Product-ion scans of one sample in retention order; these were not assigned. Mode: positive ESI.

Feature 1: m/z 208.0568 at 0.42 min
[72.0819,3]  [84.0818,6]  [86.0965,4]  [185.0408,38]  [203.0513,100]
[208.0568,38]

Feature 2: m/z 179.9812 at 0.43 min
[60.0812,18]  [93.0699,2]  [100.0243,2]  [121.0647,100]

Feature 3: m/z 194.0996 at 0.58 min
[58.0656,100]  [84.0810,2]  [107.0491,3]  [113.9637,3]  [135.0441,65]
[147.1040,5]  [148.1121,5]  [194.1004,18]

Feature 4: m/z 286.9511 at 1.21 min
[61.0446,4]  [70.0655,11]  [72.0808,4]  [76.0115,4]  [92.1296,5]
[214.9937,5]  [269.9595,5]  [286.9511,100]

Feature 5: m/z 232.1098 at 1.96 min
[173.0093,6]  [183.1307,6]  [232.1099,100]

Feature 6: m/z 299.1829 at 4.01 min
[67.0545,14]  [69.0702,13]  [79.0544,15]  [81.0700,15]  [91.0543,15]
[93.0699,14]  [95.0855,17]  [105.0700,17]  [107.0855,16]  [117.0699,14]
[119.0857,13]  [121.1014,11]  [129.0699,25]  [131.0853,25]  [133.1013,13]
[141.0696,10]  [143.0858,22]  [145.1011,20]  [155.0854,9]  [157.1012,30]
[159.1170,15]  [169.1010,27]  [171.1166,24]  [173.1329,10]  [183.1174,28]
[185.1322,25]  [197.1328,23]  [211.1113,11]  [211.1473,13]  [215.1436,9]
[237.1638,11]  [239.1795,21]  [253.1955,13]  [263.1805,17]  [281.1918,32]
[299.1812,100]

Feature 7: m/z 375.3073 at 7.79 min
[67.0547,3]  [81.0702,4]  [93.0701,4]  [97.1011,3]  [135.0809,3]
[135.1161,2]  [137.0186,5]  [155.0294,2]  [160.0806,3]  [189.1643,4]
[209.0982,3]  [210.0659,3]  [375.3065,100]

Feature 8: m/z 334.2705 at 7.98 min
[93.0697,8]  [95.0856,12]  [107.0853,9]  [163.1131,6]  [281.9693,6]
[334.2738,100]

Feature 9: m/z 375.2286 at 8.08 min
[200.0789,4]  [256.1805,4]  [375.2274,100]

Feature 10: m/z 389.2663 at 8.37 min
[74.9928,4]  [109.0020,4]  [148.9736,4]  [371.2559,100]  [389.2624,85]

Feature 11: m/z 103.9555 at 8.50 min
[58.0656,20]  [60.0812,30]  [62.9295,100]

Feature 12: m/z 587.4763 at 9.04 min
[120.0029,7]  [305.2565,14]  [306.2402,12]  [587.4761,100]

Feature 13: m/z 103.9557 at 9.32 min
[58.0656,11]  [60.0813,18]  [62.9295,100]  [103.9554,2]

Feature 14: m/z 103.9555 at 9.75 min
[60.0812,26]  [62.9295,100]  [98.0523,7]

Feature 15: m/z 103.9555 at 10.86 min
[58.0657,2]  [60.0812,5]  [62.9295,100]

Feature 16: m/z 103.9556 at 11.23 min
[60.0812,6]  [62.9295,100]

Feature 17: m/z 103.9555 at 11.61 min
[60.0813,7]  [62.9295,100]

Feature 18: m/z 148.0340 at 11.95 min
[64.9276,4]  [105.0699,100]  [120.9649,10]  [121.9726,3]  [123.9643,10]
[124.0149,14]  [124.9677,7]  [125.0187,12]  [130.0288,4]

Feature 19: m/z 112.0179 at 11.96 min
[70.9420,100]  [71.9405,7]  [79.9966,2]  [88.0042,9]  [88.9524,56]
[89.0019,88]  [97.0095,4]  [98.0072,44]  [106.9629,14]

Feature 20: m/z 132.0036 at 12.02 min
[60.0812,3]  [62.9294,55]  [72.9374,100]  [73.0286,7]  [80.9928,3]
[86.0965,3]  [88.0043,68]  [89.0020,28]  [90.9033,54]  [90.9477,56]
[97.0095,40]  [98.0073,18]  [99.0033,50]  [100.0139,2]  [100.0241,4]
[103.9555,5]  [104.0085,3]  [108.9139,8]  [108.9583,15]  [113.9637,62]
[115.9639,13]  [116.9721,3]  [117.9597,5]  [121.9661,46]  [122.0192,98]
[126.9241,3]

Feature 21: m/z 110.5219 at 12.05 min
[72.9373,7]  [77.9989,15]  [87.0041,100]  [88.0041,10]  [90.9476,5]
[96.0092,7]  [97.0095,4]  [108.9582,2]

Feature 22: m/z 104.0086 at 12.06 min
[58.0656,3]  [60.9869,5]  [62.9295,28]  [78.9972,15]  [97.0076,100]
[99.0032,7]

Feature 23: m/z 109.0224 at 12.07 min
[67.9352,100]  [68.9353,2]  [68.9430,6]  [72.9374,8]  [77.0013,5]
[77.9989,6]  [85.9455,5]  [86.0064,40]  [87.0041,45]  [90.9477,6]
[95.0117,4]  [96.0093,5]  [103.9559,3]

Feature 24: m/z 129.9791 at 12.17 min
[70.9421,7]  [71.9295,4]  [77.9989,9]  [78.9973,4]  [84.0447,2]
[84.0809,5]  [86.0065,6]  [87.0042,100]  [88.9526,16]  [89.9399,2]
[96.0093,12]  [97.0077,29]  [106.9630,5]  [107.9504,5]  [111.9683,7]
[113.9637,30]  [118.9675,3]  [120.0235,7]  [125.9610,6]  [129.9790,5]

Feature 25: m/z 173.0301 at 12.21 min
[59.9369,3]  [90.9035,3]  [99.0034,14]  [117.0692,4]  [122.0192,60]
[131.9296,3]  [131.9744,7]  [132.0036,10]  [149.9405,17]  [149.9858,4]
[150.0142,100]  [152.9372,3]

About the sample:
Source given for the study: environmental samples
MS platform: Q Exactive
Preparation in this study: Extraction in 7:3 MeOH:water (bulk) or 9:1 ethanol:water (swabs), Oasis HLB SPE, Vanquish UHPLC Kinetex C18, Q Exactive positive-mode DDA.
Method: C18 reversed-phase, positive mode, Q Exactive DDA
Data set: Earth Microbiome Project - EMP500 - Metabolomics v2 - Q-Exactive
